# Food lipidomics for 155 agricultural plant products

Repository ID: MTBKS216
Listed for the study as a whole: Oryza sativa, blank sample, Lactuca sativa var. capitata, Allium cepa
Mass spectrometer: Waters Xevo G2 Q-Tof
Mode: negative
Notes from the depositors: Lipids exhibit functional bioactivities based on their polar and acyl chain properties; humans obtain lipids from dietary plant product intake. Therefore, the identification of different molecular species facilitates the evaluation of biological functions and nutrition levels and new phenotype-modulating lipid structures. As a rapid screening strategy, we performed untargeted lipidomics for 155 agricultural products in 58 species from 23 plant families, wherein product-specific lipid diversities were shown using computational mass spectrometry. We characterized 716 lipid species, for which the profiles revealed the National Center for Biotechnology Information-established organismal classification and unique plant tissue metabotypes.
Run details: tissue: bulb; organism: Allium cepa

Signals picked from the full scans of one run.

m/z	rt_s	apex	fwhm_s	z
187.862	787	2.7e2	2	-
146.941	787	1.8e2	4	-
206.976	787	2.3e2	1	-
142.878	787	2.2e2	3	-
112.997	787	1.9e2	2	-
162.839	787	5.3e2	4	-
180.919	788	4.3e2	2	-
322.716	788	3.3e2	3	-
203.935	788	2.2e2	4	-
671.482	788	2.8e2	3	-
137.007	788	4.3e2	2	-
136.860	788	2.2e2	2	-
106.040	788	4.9e2	1	-
219.847	789	5.2e2	3	-
221.841	789	4.1e2	2	-
142.883	789	2.7e2	2	-
134.866	789	6.3e2	5	-
670.464	790	1.8e2	2	-
134.034	790	5.3e2	2	-
123.051	790	3.4e2	2	-
322.709	790	3.0e2	4	-
130.964	790	2.1e2	3	-
188.969	790	1.8e2	3	-
219.846	791	4.9e2	5	-
203.938	791	1.8e2	3	-
304.913	791	2.2e2	2	-
184.919	791	2.3e2	3	-
146.966	792	2.1e2	4	-
320.717	792	5.1e2	4	-
142.881	793	3.1e2	2	-
137.008	793	3.0e2	2	-
210.954	793	4.0e2	3	-
669.446	794	3.1e2	3	-
132.868	794	5.8e2	6	-
206.975	794	2.9e2	2	-
189.858	794	2.2e2	3	-
123.053	794	1.9e2	2	-
136.866	795	3.2e2	2	-
252.995	795	1.8e2	2	-
142.882	795	4.0e2	2	-
205.939	795	3.4e2	2	-
203.936	795	2.0e2	2	-
228.975	795	4.6e2	2	-
146.962	795	3.6e2	3	-
256.951	796	3.3e2	2	-
214.962	796	2.2e2	2	-
219.849	796	3.1e2	1	-
121.040	797	3.0e2	1	-
324.716	797	2.9e2	2	-
221.839	797	2.5e2	2	-
142.884	797	2.3e2	3	-
123.901	798	2.5e2	5	-
669.458	798	2.8e2	4	-
341.054	798	2.7e2	1	-
182.841	798	2.5e2	3	-
168.913	798	2.3e2	3	-
318.717	798	1.8e2	4	-
134.036	799	2.1e2	3	-
322.709	799	4.0e2	2	-
205.936	799	2.9e2	1	-
189.860	799	2.6e2	1	-
166.906	799	2.6e2	7	-
106.039	799	2.2e2	4	-
276.743	800	3.5e2	2	-
206.971	800	2.6e2	4	-
144.881	800	3.1e2	3	-
146.960	800	2.2e2	2	-
162.840	800	2.1e2	3	-
280.742	800	1.9e2	1	-
322.716	800	3.1e2	5	-
221.842	800	3.4e2	2	-
278.736	800	2.7e2	6	-
693.444	800	1.8e2	2	-
142.881	801	3.1e2	3	-
691.437	801	2.2e2	2	-
178.979	801	1.8e2	3	-
234.762	801	3.2e2	2	-
136.861	801	4.9e2	4	-
219.847	801	2.6e2	6	-
320.717	802	3.0e2	1	-
228.989	802	2.7e2	2	-
205.937	802	2.5e2	4	-
130.966	802	2.8e2	2	-
148.051	803	2.8e2	2	-
206.974	803	2.6e2	1	-
276.741	803	4.0e2	3	-
174.957	803	4.6e2	1	-
106.039	803	2.6e2	4	-
124.048	803	1.8e2	2	-
232.761	803	4.9e2	3	-
160.838	803	1.8e2	1	-
166.914	804	3.2e2	3	-
110.037	804	2.8e2	1	-
320.715	804	3.5e2	1	-
256.961	804	2.4e2	3	-
187.941	804	1.9e2	2	-
324.705	804	1.8e2	2	-
136.863	805	6.4e2	5	-
123.900	805	2.4e2	1	-
228.977	805	2.2e2	1	-
166.906	805	2.8e2	2	-
669.457	805	1.8e2	2	-
195.809	805	1.8e2	2	-
282.817	806	1.9e2	2	-
318.720	806	1.9e2	3	-
280.822	806	2.2e2	2	-
278.739	806	4.4e2	2	-
123.056	806	3.1e2	3	-
144.881	807	3.5e2	3	-
206.972	807	3.1e2	2	-
137.009	807	2.4e2	1	-
322.713	807	4.0e2	1	-
102.947	807	3.9e2	1	-
276.740	807	5.6e2	1	-
160.845	808	3.0e2	1	-
136.860	808	2.5e2	3	-
210.949	808	5.9e2	5	-
184.919	808	2.4e2	2	-
234.764	809	6.7e2	3	-
181.923	809	3.3e2	1	-
144.880	809	4.5e2	1	-
203.935	809	2.7e2	3	-
221.846	809	2.4e2	2	-
197.902	809	1.9e2	2	-
669.441	809	1.9e2	4	-
322.718	810	4.3e2	4	-
320.718	810	3.1e2	3	-
187.861	810	2.1e2	3	-
228.976	810	2.3e2	3	-
166.911	811	2.3e2	2	-
136.864	811	4.9e2	3	-
256.957	811	2.1e2	3	-
142.886	811	2.4e2	4	-
223.794	811	1.9e2	1	-
174.956	812	3.1e2	2	-
178.979	812	3.2e2	3	-
298.999	812	2.0e2	4	-
123.055	813	2.1e2	2	-
168.906	813	1.9e2	5	-
274.746	813	3.2e2	1	-
341.049	813	2.4e2	3	-
234.765	813	3.9e2	2	-
230.769	813	3.5e2	10	-
137.008	814	3.6e2	2	-
142.881	814	2.2e2	3	-
106.041	814	2.2e2	1	-
318.718	814	4.4e2	2	-
280.737	814	1.9e2	4	-
166.911	815	2.0e2	4	-
210.953	815	3.7e2	2	-
669.449	815	2.3e2	2	-
274.743	816	2.1e2	3	-
184.917	817	2.8e2	2	-
322.718	817	2.4e2	1	-
210.899	817	2.2e2	3	-
113.031	817	1.8e2	1	-
341.052	817	3.4e2	2	-
232.763	817	6.2e2	2	-
295.044	817	1.8e2	3	-
221.844	818	2.6e2	2	-
162.835	818	1.9e2	2	-
276.739	818	3.2e2	6	-
223.797	818	1.8e2	3	-
174.955	819	3.1e2	1	-
168.906	819	3.0e2	1	-
160.846	819	2.5e2	3	-
109.041	819	6.0e2	9	-
210.953	819	4.1e2	2	-
178.976	819	2.8e2	3	-
144.881	820	4.7e2	2	-
205.937	820	1.8e2	2	-
166.911	820	3.2e2	2	-
136.861	820	4.8e2	6	-
134.032	820	3.3e2	2	-
206.978	820	2.0e2	2	-
168.899	821	2.7e2	1	-
252.994	821	3.0e2	3	-
234.762	821	4.0e2	6	-
162.836	821	3.0e2	2	-
182.834	822	3.4e2	1	-
341.048	822	2.6e2	2	-
168.909	822	2.1e2	1	-
278.739	822	4.8e2	2	-
230.765	822	3.0e2	3	-
669.458	822	2.1e2	2	-
109.033	823	4.8e2	1	-
166.903	823	2.9e2	1	-
137.011	823	3.4e2	2	-
210.950	824	6.5e2	1	-
320.719	824	2.1e2	2	-
146.965	824	1.9e2	2	-
137.036	824	2.7e2	1	-
236.760	825	2.8e2	2	-
221.840	825	2.1e2	2	-
232.765	825	6.4e2	13	-
205.939	825	2.8e2	1	-
295.046	825	2.1e2	3	-
166.912	825	1.9e2	2	-
341.045	825	3.7e2	2	-
251.992	825	1.9e2	2	-
